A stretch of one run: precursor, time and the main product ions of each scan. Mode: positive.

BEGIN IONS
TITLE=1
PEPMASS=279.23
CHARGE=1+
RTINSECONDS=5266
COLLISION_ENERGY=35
262.31 100
244.26 66
224.10 28
196.13 22
210.18 18
195.14 16
138.01 12
180.17 11
136.97 10
165.20 10
END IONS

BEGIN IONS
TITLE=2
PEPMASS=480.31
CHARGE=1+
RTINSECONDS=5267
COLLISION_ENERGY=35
462.28 100
339.40 69
419.14 7
END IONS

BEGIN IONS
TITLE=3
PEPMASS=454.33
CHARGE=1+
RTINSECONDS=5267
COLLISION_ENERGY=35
436.06 100
395.18 45
252.98 32
444.61 31
437.28 31
241.24 29
325.40 28
173.30 28
320.81 22
313.33 21
END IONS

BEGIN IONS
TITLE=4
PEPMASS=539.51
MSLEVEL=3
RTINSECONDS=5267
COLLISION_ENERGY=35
521.47 100
349.27 11
353.37 9
503.48 9
409.51 9
413.54 6
373.70 6
451.75 6
275.21 6
339.23 6
END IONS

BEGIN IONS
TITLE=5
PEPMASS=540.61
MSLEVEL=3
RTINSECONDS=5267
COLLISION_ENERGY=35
522.55 100
438.22 26
504.77 20
384.30 12
320.16 9
497.28 6
456.51 5
512.13 5
396.14 4
END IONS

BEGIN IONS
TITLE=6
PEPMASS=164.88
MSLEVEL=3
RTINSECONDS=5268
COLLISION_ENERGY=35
146.98 100
128.98 17
END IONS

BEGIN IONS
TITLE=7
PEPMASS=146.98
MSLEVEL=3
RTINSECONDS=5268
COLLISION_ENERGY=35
68.84 100
129.04 16
110.97 10
82.85 7
98.89 6
81.07 6
END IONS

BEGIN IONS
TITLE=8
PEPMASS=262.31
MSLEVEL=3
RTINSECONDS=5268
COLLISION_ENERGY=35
244.27 100
174.10 18
218.42 10
137.05 10
219.16 9
135.11 8
188.25 7
148.98 7
163.14 6
160.16 5
END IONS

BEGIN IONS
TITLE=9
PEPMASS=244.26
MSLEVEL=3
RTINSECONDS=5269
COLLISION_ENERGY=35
188.09 100
216.21 99
105.04 85
160.19 66
174.03 65
150.27 46
146.76 32
176.24 31
105.86 29
120.93 25
END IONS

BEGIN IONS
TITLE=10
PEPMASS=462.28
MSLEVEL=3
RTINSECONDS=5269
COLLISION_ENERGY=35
419.02 100
308.31 43
265.11 31
339.55 9
444.35 8
END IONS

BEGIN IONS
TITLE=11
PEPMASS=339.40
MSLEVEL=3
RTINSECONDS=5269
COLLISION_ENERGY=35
265.39 100
247.52 86
151.08 74
263.45 53
149.33 50
134.99 41
169.08 34
195.03 34
261.48 22
107.06 21
END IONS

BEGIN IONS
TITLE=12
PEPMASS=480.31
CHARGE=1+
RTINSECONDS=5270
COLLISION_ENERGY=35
462.24 100
339.41 60
419.13 6
END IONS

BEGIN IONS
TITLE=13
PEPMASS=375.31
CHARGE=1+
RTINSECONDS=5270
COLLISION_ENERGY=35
357.33 100
299.39 11
305.24 10
344.11 5
334.19 4
END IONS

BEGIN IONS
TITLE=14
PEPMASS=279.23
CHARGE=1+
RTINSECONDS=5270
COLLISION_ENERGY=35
262.25 100
244.32 58
195.95 38
206.12 28
152.04 22
210.22 19
166.21 16
238.40 14
224.12 13
96.90 12
END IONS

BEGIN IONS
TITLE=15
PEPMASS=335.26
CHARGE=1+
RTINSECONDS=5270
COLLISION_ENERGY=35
259.26 100
277.28 70
241.16 47
261.20 24
317.26 20
243.27 16
163.16 12
161.03 9
149.12 7
147.06 6
END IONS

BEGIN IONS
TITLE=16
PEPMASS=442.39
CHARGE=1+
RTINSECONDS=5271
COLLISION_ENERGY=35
383.36 100
281.33 19
424.49 6
195.03 4
END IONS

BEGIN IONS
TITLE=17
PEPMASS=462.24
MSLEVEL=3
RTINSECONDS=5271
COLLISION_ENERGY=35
419.33 100
265.32 13
308.40 9
444.61 5
339.41 4
END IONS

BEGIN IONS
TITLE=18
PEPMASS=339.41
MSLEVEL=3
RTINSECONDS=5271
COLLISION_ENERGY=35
120.87 100
247.17 38
149.31 35
137.05 30
191.41 23
203.05 17
135.17 17
131.14 16
108.83 16
187.16 16
END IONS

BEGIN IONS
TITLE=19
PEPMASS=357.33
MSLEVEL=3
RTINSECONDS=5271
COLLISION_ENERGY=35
339.33 100
163.22 23
165.05 9
136.53 8
105.09 7
245.41 5
139.10 4
END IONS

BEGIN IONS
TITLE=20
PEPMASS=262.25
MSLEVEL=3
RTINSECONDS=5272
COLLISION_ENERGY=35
244.27 100
202.19 11
188.45 7
174.19 7
216.20 5
149.97 5
END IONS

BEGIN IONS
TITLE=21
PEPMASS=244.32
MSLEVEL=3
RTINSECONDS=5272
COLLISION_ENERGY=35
174.13 100
146.03 65
188.37 51
202.03 50
161.42 47
133.87 47
121.94 35
147.12 34
160.23 27
116.91 20
END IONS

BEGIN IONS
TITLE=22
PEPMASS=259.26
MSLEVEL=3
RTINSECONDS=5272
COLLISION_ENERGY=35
241.22 100
231.33 14
146.94 13
175.15 10
184.94 9
158.94 8
157.25 8
90.66 7
210.40 7
149.15 7
END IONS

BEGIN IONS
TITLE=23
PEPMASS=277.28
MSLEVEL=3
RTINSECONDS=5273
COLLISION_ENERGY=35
259.20 100
221.22 87
241.20 80
151.05 63
169.05 56
207.22 42
141.76 39
152.94 33
181.01 31
135.20 25
END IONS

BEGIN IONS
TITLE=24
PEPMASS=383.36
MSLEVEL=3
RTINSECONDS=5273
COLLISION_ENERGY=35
281.28 100
140.38 47
193.28 19
179.34 9
END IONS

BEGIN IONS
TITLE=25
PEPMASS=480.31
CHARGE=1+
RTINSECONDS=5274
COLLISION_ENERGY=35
462.29 100
339.38 46
419.10 6
END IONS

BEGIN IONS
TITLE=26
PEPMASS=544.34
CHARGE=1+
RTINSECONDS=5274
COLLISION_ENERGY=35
526.39 100
184.07 18
END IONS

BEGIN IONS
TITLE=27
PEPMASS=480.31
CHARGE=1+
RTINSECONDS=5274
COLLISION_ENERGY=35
463.27 100
340.39 34
339.22 11
END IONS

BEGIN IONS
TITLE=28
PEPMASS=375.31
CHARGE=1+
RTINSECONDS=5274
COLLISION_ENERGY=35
357.37 100
305.30 13
329.22 13
281.46 8
246.93 8
243.32 7
299.37 6
237.24 6
END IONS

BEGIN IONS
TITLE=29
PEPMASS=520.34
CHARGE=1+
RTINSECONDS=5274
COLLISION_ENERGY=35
502.57 100
184.08 39
423.50 4
END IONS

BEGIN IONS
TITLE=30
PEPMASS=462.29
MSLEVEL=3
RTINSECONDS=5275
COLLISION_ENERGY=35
419.24 100
265.23 38
418.49 19
362.98 9
308.36 9
349.19 8
END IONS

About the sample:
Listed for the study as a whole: food metagenome, blank sample
Mass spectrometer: LTQ-FT (Thermo Fisher Scientific)
This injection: organism: food metagenome; food: Pork hum
Dataset: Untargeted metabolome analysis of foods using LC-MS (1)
